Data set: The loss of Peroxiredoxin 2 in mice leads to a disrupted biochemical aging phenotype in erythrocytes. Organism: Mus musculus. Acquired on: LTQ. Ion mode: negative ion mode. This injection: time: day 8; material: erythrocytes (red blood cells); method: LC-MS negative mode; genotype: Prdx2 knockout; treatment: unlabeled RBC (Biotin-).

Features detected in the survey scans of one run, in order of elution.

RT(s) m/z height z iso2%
347 324.4 7.9e3 - -
347 863.3 6.3e3 - -
347 273.3 6.0e3 - -
347 235.2 5.3e3 - -
347 613.4 4.6e3 - -
347 732.6 4.4e3 - -
347 678.8 4.3e3 - -
347 714.4 4.0e3 - -
347 238.2 3.6e3 - -
347 498.0 8.7e3 - -
347 483.3 7.0e3 - -
347 510.8 6.3e3 - -
347 367.4 5.7e3 - -
347 302.4 4.6e3 - -
347 708.4 4.4e3 - -
347 694.9 4.3e3 - -
347 872.2 3.8e3 - -
347 142.2 3.6e3 - -
347 361.1 2.8e3 - -
347 372.6 1.2e4 - -
347 651.7 9.7e3 - -
347 621.6 7.9e3 - -
347 484.2 7.5e3 - -
347 467.4 5.3e3 - -
347 154.2 5.2e3 - -
347 608.3 4.8e3 - -
347 521.6 4.3e3 - -
347 296.3 4.2e3 - -
347 866.2 3.6e3 - -
347 217.1 3.6e3 - -
348 741.5 1.0e4 - -
348 315.2 9.7e3 - -
348 773.6 9.6e3 - -
348 375.3 7.5e3 - -
348 611.8 6.7e3 - -
348 239.2 6.7e3 - -
348 818.5 5.7e3 - -
348 807.3 5.4e3 - -
348 640.6 5.4e3 - -
348 272.4 4.6e3 - -
348 100.2 3.7e3 - -
348 653.9 3.7e3 - -
348 354.6 8.2e3 - -
348 259.1 5.7e3 - -
348 780.5 3.1e3 - -
349 187.2 1.4e4 - -
349 762.6 1.1e4 - -
349 109.1 1.0e4 - -
349 888.2 9.3e3 - -
349 496.6 8.9e3 - -
349 696.6 8.3e3 - -
349 690.4 7.2e3 - -
349 539.4 6.9e3 - -
349 822.3 6.4e3 - -
349 681.1 5.8e3 - -
349 555.6 5.2e3 - -
349 237.3 5.1e3 - -
349 689.1 4.3e3 - -
349 609.6 4.2e3 - -
349 867.2 3.9e3 - -
349 307.3 3.6e3 - -
349 196.2 3.4e3 - -
349 321.5 3.4e3 - -
349 204.3 3.3e3 - -
349 181.1 9.7e3 - -
349 561.5 9.4e3 - -
349 451.4 8.6e3 - -
349 710.2 7.2e3 - -
349 805.5 7.0e3 - -
349 557.6 6.1e3 - -
349 683.2 4.6e3 - -
349 203.2 4.6e3 - -
349 160.1 4.5e3 - -
349 226.2 4.4e3 - -
349 629.0 4.1e3 - -
349 240.3 4.1e3 - -
349 323.5 3.7e3 - -
349 504.5 3.6e3 - -
349 433.1 3.5e3 - -
349 626.2 3.4e3 - -
349 902.6 3.1e3 - -
349 786.4 1.2e4 - -
349 645.7 1.1e4 - -
349 793.6 9.9e3 - -
349 723.6 7.5e3 - -
349 558.6 7.2e3 - -
349 638.1 4.6e3 - -
349 619.7 4.5e3 - -
349 702.6 3.7e3 - -
349 698.3 2.7e3 - -
349 492.4 2.7e3 - -
350 742.5 1.3e4 1 -
350 830.4 8.1e3 - -
350 418.2 6.8e3 - -
350 410.5 6.7e3 - -
350 747.6 5.6e3 1 -
350 247.1 4.7e3 - -
350 826.3 4.6e3 - -
350 491.4 4.3e3 - -
350 870.5 3.9e3 - -
